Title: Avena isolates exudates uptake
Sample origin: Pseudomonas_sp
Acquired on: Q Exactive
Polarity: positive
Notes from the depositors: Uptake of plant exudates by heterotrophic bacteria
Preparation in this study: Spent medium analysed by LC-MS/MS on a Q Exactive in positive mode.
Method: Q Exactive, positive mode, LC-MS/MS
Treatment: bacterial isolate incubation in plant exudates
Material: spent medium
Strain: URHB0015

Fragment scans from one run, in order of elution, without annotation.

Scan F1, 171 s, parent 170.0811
72.045, int 7
83.086, int 4
89.072, int 16
97.102, int 2
107.086, int 3
110.061, int 3
134.060, int 8
138.056, int 4
151.059, int 3
152.071, int 100
153.074, int 5
170.082, int 41

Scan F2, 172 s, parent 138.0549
53.029, int 2
65.040, int 4
67.055, int 6
69.034, int 3
69.974, int 2
80.051, int 3
81.034, int 2
82.066, int 15
83.087, int 2
93.034, int 3
95.086, int 2
110.061, int 65
111.045, int 40
120.045, int 16
121.053, int 4
136.040, int 2
138.055, int 100

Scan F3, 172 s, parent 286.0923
60.045, int 2
85.029, int 3
90.056, int 2
112.040, int 4
154.051, int 5
155.058, int 4
162.056, int 2
166.050, int 17
180.066, int 10
184.171, int 12
232.061, int 4
250.072, int 11
268.082, int 41
269.086, int 3
286.093, int 100

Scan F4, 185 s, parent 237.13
59.050, int 2
103.040, int 100
171.064, int 2

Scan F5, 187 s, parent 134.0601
72.082, int 3
74.061, int 3
79.055, int 13
87.101, int 3
91.055, int 24
92.072, int 6
104.050, int 3
105.071, int 4
106.066, int 31
116.050, int 5
116.071, int 6
134.061, int 100

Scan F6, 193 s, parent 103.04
58.066, int 12
59.062, int 79
60.059, int 27
60.065, int 52
62.930, int 6
74.061, int 11
82.898, int 6
84.046, int 8
103.040, int 100

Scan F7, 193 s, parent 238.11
52.081, int 1
60.003, int 1
103.040, int 51
104.043, int 4
190.851, int 2
198.156, int 2
223.018, int 2
238.108, int 100

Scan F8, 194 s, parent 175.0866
94.066, int 5
98.985, int 24
100.077, int 5
114.056, int 5
130.066, int 47
132.045, int 58
132.066, int 5
146.061, int 5
157.077, int 29
158.061, int 100
175.088, int 65

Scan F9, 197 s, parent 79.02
61.012, int 19
62.020, int 6
63.999, int 65
79.022, int 100

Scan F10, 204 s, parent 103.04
58.066, int 16
59.062, int 100
60.045, int 16
60.059, int 19
60.065, int 71
60.068, int 9
74.061, int 19
74.098, int 9
103.040, int 93

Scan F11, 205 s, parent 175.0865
50.025, int 4
69.984, int 2
74.049, int 2
82.030, int 4
83.028, int 3
84.045, int 5
98.985, int 26
110.870, int 2
130.066, int 47
132.045, int 56
146.061, int 3
157.077, int 44
158.061, int 100
175.087, int 45

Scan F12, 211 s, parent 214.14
74.043, int 1
74.097, int 3
88.077, int 3
192.983, int 2
214.142, int 100

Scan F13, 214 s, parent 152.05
58.066, int 13
59.074, int 18
59.969, int 2
81.877, int 2
89.061, int 5
93.071, int 2
119.868, int 2
134.061, int 55
152.048, int 100

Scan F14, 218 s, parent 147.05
61.041, int 26
64.928, int 6
72.045, int 4
87.020, int 98
87.045, int 34
103.040, int 5
104.046, int 58
119.050, int 10
123.965, int 55
130.025, int 100

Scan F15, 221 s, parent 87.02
69.993, int 100
70.066, int 33
87.020, int 41

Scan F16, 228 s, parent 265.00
134.061, int 15
223.978, int 55
241.988, int 100
256.005, int 32

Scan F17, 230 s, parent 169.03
69.952, int 12
93.059, int 16
94.901, int 12
108.078, int 14
124.077, int 19
139.124, int 15
152.007, int 100
152.073, int 16

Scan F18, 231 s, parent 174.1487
58.066, int 1
59.050, int 4
69.071, int 1
98.097, int 10
98.985, int 2
114.092, int 2
116.108, int 5
128.071, int 1
156.139, int 10
174.150, int 100

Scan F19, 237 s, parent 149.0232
65.006, int 1
65.040, int 3
105.034, int 2
121.029, int 14
149.024, int 100

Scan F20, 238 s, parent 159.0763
58.066, int 7
60.046, int 7
68.050, int 5
69.046, int 19
81.046, int 14
86.061, int 5
87.045, int 5
90.056, int 3
93.046, int 66
95.062, int 15
96.045, int 14
98.076, int 3
114.056, int 32
123.056, int 76
131.085, int 3
132.066, int 42
141.067, int 64
159.077, int 100

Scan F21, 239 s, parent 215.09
74.097, int 5
76.077, int 54
116.108, int 100
160.134, int 3
197.129, int 12
215.090, int 42

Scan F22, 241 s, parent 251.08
59.050, int 13
81.037, int 2
98.985, int 51
117.092, int 2
135.055, int 3
137.046, int 100
174.993, int 4
177.055, int 9
192.939, int 3
203.997, int 3
212.839, int 3
223.978, int 5
232.083, int 17
241.989, int 15

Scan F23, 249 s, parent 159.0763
60.045, int 22
93.046, int 11
96.045, int 3
114.056, int 8
123.056, int 20
132.066, int 100
133.070, int 2
141.066, int 11
159.077, int 25

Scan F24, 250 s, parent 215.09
74.097, int 4
76.077, int 31
116.108, int 51
123.117, int 2
160.133, int 2
197.129, int 5
215.090, int 100

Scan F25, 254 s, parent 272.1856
50.045, int 4
58.066, int 45
71.087, int 4
74.090, int 3
123.118, int 7
159.028, int 5
272.187, int 100

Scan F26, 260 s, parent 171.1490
55.055, int 2
72.045, int 32
83.087, int 7
89.072, int 62
171.150, int 100

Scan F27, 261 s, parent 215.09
74.097, int 3
76.077, int 8
116.071, int 1
116.108, int 18
195.079, int 1
197.129, int 3
215.090, int 100

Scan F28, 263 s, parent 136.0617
58.939, int 1
115.042, int 1
121.899, int 1
136.062, int 100

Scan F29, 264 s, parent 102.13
58.066, int 3
59.062, int 100
60.045, int 5
60.059, int 2
60.065, int 6
74.097, int 3
84.082, int 3
102.129, int 25

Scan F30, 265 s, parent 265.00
84.031, int 9
223.978, int 61
241.988, int 100
256.004, int 20

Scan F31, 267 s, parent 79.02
61.012, int 23
62.020, int 6
62.991, int 2
63.999, int 70
79.022, int 100

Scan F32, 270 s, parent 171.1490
72.045, int 29
83.087, int 7
89.072, int 61
171.150, int 100

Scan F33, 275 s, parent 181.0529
61.029, int 3
65.007, int 8
69.035, int 100
71.050, int 5
75.027, int 11
81.035, int 4
87.027, int 10
99.045, int 4
103.022, int 3
115.022, int 4
133.033, int 28
145.032, int 3
163.043, int 36
181.054, int 11

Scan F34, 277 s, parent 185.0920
102.092, int 51
103.096, int 4
125.071, int 1
137.072, int 3
167.082, int 3
185.093, int 100

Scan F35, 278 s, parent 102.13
58.066, int 3
59.062, int 100
60.045, int 6
60.065, int 5
61.041, int 7
74.097, int 3
84.082, int 4
102.129, int 28

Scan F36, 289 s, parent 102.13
58.066, int 3
59.062, int 100
60.045, int 5
60.065, int 5
74.097, int 4
84.082, int 4
102.129, int 36

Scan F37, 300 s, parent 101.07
58.066, int 3
59.061, int 100
60.045, int 6
84.082, int 6
101.072, int 6

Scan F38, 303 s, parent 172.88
72.046, int 29
89.072, int 100
90.075, int 51
108.065, int 27
115.971, int 22
124.060, int 40
126.075, int 27
154.070, int 44
155.950, int 22
156.140, int 36
162.055, int 26

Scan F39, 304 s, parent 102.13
58.066, int 15
59.061, int 100
60.046, int 5
60.065, int 6
74.097, int 5
84.082, int 40
102.129, int 42

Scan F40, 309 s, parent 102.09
58.066, int 19
59.062, int 100
60.046, int 5
60.065, int 6
74.097, int 5
84.082, int 45
102.092, int 65
